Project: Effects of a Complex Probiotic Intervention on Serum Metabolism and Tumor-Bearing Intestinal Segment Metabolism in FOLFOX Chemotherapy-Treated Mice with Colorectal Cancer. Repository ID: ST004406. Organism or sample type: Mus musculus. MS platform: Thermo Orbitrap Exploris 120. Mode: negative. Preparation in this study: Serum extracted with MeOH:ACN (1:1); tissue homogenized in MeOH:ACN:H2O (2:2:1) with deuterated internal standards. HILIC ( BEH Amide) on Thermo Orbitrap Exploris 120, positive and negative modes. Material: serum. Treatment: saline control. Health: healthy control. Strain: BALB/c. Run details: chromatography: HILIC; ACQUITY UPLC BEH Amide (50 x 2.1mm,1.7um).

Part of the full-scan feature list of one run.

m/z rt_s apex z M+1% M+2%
353.824 12 7.2e6 - - -
387.785 12 4.7e6 - - -
349.000 13 6.3e7 1 16 -
117.020 13 3.2e7 - - -
335.058 13 1.2e7 - - -
204.980 13 6.3e6 - - -
355.822 13 3.6e6 - - -
98.948 13 3.4e6 - - -
245.011 13 3.2e6 - - -
465.302 14 2.0e9 1 31 2
172.990 14 5.1e8 1 7 4
187.006 14 3.2e8 1 8 5
201.022 14 2.5e8 1 8 4
188.985 14 1.6e8 1 7 5
479.318 14 8.0e7 1 32 -
333.006 14 5.9e7 1 16 -
477.302 14 4.7e7 1 31 -
493.333 14 3.2e7 - - -
203.001 14 3.1e7 1 8 -
259.081 14 2.5e7 - - -
463.286 14 2.1e7 1 31 -
491.318 14 1.0e7 - - -
265.146 14 1.0e7 - - -
363.016 14 1.0e7 1 18 -
93.034 14 8.3e6 - - -
337.037 14 8.3e6 - - -
468.320 14 8.3e6 - - -
505.333 14 5.2e6 - - -
259.583 14 3.5e6 - - -
253.049 14 3.0e6 - - -
107.049 14 2.8e6 - - -
269.043 14 2.8e6 - - -
116.326 14 2.6e6 - - -
377.067 14 2.5e6 - - -
291.035 14 2.5e6 - - -
173.990 14 2.3e6 - - -
109.029 14 2.3e6 - - -
199.006 14 2.3e6 - - -
321.042 14 1.6e8 1 17 5
325.182 14 3.4e7 1 18 -
